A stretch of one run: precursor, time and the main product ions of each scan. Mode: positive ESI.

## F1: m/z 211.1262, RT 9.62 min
70.0334, 8; 84.9301, 100; 85.9351, 8; 86.0662, 8; 88.9232, 6; 98.0335, 13; 102.9421, 19; 114.0659, 8; 120.9546, 5; 121.0557, 5
136.9675, 6; 138.1042, 10; 140.0255, 7; 140.8939, 10; 148.0751, 5; 154.0534, 11; 158.9037, 14; 169.0543, 23; 176.9180, 13; 183.1287, 7
186.9051, 5; 193.0571, 16; 194.0600, 7; 211.1252, 15

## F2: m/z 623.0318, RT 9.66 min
110.0432, 4; 125.9664, 5; 129.0782, 4; 269.9251, 5; 289.9319, 6; 290.9124, 5; 291.9268, 4; 331.9431, 10; 351.9503, 7; 373.9575, 5
393.9648, 20; 395.9620, 4; 413.9718, 11; 415.9668, 12; 455.9823, 19; 457.9790, 6; 475.9911, 25; 477.9856, 36; 478.9862, 5; 540.0038, 100
541.0063, 9; 558.0169, 20; 623.0311, 98

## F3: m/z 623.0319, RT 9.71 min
129.0780, 5; 269.9239, 5; 287.9353, 5; 289.9326, 6; 290.9133, 5; 331.9440, 11; 351.9529, 10; 393.9622, 23; 413.9707, 12; 415.9648, 13
455.9831, 15; 457.9786, 6; 475.9901, 20; 477.9855, 38; 540.0027, 90; 541.0053, 8; 558.0139, 32; 623.0314, 100

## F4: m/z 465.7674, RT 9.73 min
70.0330, 9; 84.0143, 16; 84.0516, 34; 86.0674, 57; 101.0433, 8; 110.0451, 20; 112.0611, 13; 120.0538, 7; 121.0613, 10; 129.0423, 17
129.0773, 100; 136.0520, 7; 159.0675, 19; 171.0934, 8; 175.0971, 10; 183.1306, 10; 186.1038, 8; 188.0557, 7; 199.0902, 10; 209.0770, 10
213.0706, 8; 226.1374, 7; 240.0796, 8; 341.1845, 7; 363.2167, 7; 367.2449, 11; 404.2100, 9; 459.2638, 7

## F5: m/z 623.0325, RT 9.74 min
289.9295, 6; 290.9152, 4; 331.9443, 10; 333.9392, 4; 351.9511, 6; 353.9483, 5; 373.9568, 5; 393.9645, 17; 413.9696, 13; 415.9673, 12
455.9832, 21; 457.9789, 6; 475.9917, 19; 477.9849, 38; 540.0041, 86; 541.0069, 9; 558.0154, 30; 623.0312, 100

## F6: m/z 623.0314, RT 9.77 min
129.0769, 5; 289.9333, 5; 331.9429, 10; 351.9507, 7; 373.9548, 4; 393.9634, 18; 395.9621, 4; 413.9684, 15; 415.9670, 11; 455.9835, 16
457.9810, 6; 475.9893, 17; 477.9850, 37; 478.9828, 5; 540.0042, 88; 541.0064, 8; 558.0139, 27; 623.0314, 100

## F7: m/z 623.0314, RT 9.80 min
289.9330, 7; 331.9445, 8; 351.9500, 6; 353.9482, 5; 393.9644, 19; 395.9604, 4; 413.9707, 12; 415.9655, 12; 455.9823, 15; 457.9771, 5
475.9901, 18; 477.9856, 34; 540.0024, 94; 541.0060, 10; 558.0154, 27; 623.0316, 100

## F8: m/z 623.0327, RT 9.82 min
125.9679, 4; 269.9229, 4; 289.9306, 7; 291.9294, 4; 311.9351, 4; 331.9435, 11; 333.9405, 5; 351.9512, 9; 353.9482, 4; 393.9632, 22
395.9600, 6; 413.9698, 13; 415.9680, 13; 455.9831, 19; 457.9781, 7; 475.9911, 25; 477.9846, 39; 478.9831, 5; 540.0038, 89; 541.0050, 11
558.0161, 34; 623.0327, 100

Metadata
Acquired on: impact HD
Sample: medium: ISP2 agar; method: C18 reversed phase, positive ESI, Q-TOF (impact HD); run type: medium control; extract: 50% methanol in water
Project: Amycolatopsis sp AA4 - small dataset
